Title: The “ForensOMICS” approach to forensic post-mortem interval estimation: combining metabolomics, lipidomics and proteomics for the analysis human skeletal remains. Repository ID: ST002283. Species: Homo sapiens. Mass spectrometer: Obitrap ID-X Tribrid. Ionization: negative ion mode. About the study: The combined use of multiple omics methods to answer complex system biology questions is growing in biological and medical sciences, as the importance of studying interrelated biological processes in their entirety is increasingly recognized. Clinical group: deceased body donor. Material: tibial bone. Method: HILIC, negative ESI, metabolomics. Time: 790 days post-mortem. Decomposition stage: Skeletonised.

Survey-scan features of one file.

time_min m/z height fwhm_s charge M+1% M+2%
3.42 849.660 3.0e4 7 1 76 -
3.42 527.379 2.8e4 6 - - -
3.42 689.392 2.7e4 9 - - -
3.42 499.354 2.6e4 8 - - -
3.42 375.256 2.6e4 10 - - -
3.42 510.348 2.4e4 8 - - -
3.42 528.164 2.4e4 12 - - -
3.42 612.389 2.3e4 10 - - -
3.43 415.232 3.7e4 5 1 41 -
3.43 537.200 3.1e4 6 - - -
3.43 390.901 2.6e4 15 - - -
3.44 389.300 5.3e4 5 - - -
3.44 409.203 4.6e4 5 1 26 -
3.44 369.084 4.2e4 14 - - -
3.44 641.552 3.4e4 8 - - -
3.44 730.625 3.3e4 8 - - -
3.44 732.437 2.8e4 10 - - -
3.44 427.352 2.6e4 5 - - -
3.45 509.383 4.9e4 6 - - -
3.45 536.197 4.5e4 12 - - -
3.45 479.354 4.3e4 8 - - -
3.45 411.382 3.0e4 11 1 41 -
3.45 421.316 2.6e4 6 - - -
3.46 358.321 3.4e4 8 1 26 -
3.46 366.086 3.2e4 12 - - -
3.47 370.339 9.0e4 17 - - -
3.47 731.329 3.6e4 40 - - -
3.47 774.375 3.5e4 4 - - -
3.47 604.459 3.1e4 8 - - -
3.50 387.095 3.9e4 8 - - -
3.51 403.262 1.0e5 6 1 28 -
3.51 797.162 3.3e4 5 1 41 -
3.52 456.344 3.4e4 8 - - -
3.52 418.131 2.4e4 43 - - -
3.52 594.479 2.3e4 10 - - -
3.54 437.323 2.7e4 11 - - -
3.57 593.476 5.1e4 10 - - -
3.58 495.220 1.2e5 6 1 32 -
3.58 466.243 5.4e4 6 1 34 -
3.58 763.461 4.4e4 4 1 67 34
3.58 471.258 2.7e4 5 - - -
3.58 518.301 2.3e4 14 - - -
3.60 444.222 6.5e4 6 1 48 -
3.61 634.470 5.2e4 6 1 46 -
3.61 710.464 2.6e4 7 1 69 -
3.61 827.449 2.2e4 19 - - -
3.63 596.487 5.2e4 8 1 42 -
3.63 613.478 3.7e4 10 - - -
3.63 586.458 3.2e4 7 1 49 -
3.63 495.440 2.4e4 11 - - -
3.64 608.524 4.3e4 8 1 50 -
3.64 511.435 3.0e4 6 1 35 -
3.66 575.466 9.0e4 13 1 47 -
3.67 572.443 2.5e4 8 - - -
3.67 377.299 2.3e4 12 - - -
3.69 1076.581 3.5e4 6 1 42 -
3.69 792.796 2.9e4 20 - - -
3.69 696.449 2.4e4 10 - - -
3.69 915.593 1.1e5 6 1 57 25
3.71 1075.577 4.2e4 6 - - -
3.71 720.408 2.4e4 14 - - -
3.72 413.362 1.0e5 17 - - -
3.72 582.472 3.7e4 12 1 55 -
3.73 553.482 1.0e5 6 1 33 -
3.74 356.305 5.4e4 6 - - -
3.74 534.487 4.8e4 12 - - -
3.74 599.462 3.6e4 8 1 41 -
3.75 559.471 3.1e4 21 - - -
3.75 414.365 2.8e4 12 - - -
3.78 574.448 6.5e4 6 - - -
3.78 602.444 3.7e4 6 - - -
3.79 464.833 2.3e4 11 - - -
3.82 519.407 3.8e4 5 - - -
3.83 459.325 4.2e4 6 - - -
3.84 380.294 8.9e4 6 1 27 -
3.85 409.367 3.2e4 9 - - -
3.86 454.388 2.8e4 6 - - -
3.86 720.408 2.4e4 16 - - -
3.88 423.325 3.4e4 7 - - -
3.88 640.441 2.9e4 15 - - -
3.88 730.826 2.9e4 10 - - -
3.90 682.488 7.6e4 8 1 50 -
3.90 587.313 4.7e4 12 - - -
3.90 655.300 3.5e4 10 - - -
3.90 377.300 2.6e4 4 - - -
3.91 368.258 8.9e4 6 1 28 -
3.91 519.326 6.8e4 15 - - -
3.91 398.305 4.3e4 5 1 37 -
3.91 735.479 3.4e4 6 1 58 -
3.92 829.711 8.7e4 6 1 53 21
3.92 452.268 7.4e4 6 1 36 77
3.92 442.240 6.5e4 6 1 30 -
3.92 773.376 5.2e4 13 - - -
3.92 787.664 5.1e4 5 1 67 -
3.92 603.497 3.0e4 10 - - -
3.92 625.150 2.5e4 16 - - -
3.93 568.402 1.2e5 12 1 38 16
3.93 566.245 1.2e5 5 1 32 67
3.93 444.237 7.7e4 5 1 25 24
3.93 473.253 2.5e4 6 - - -
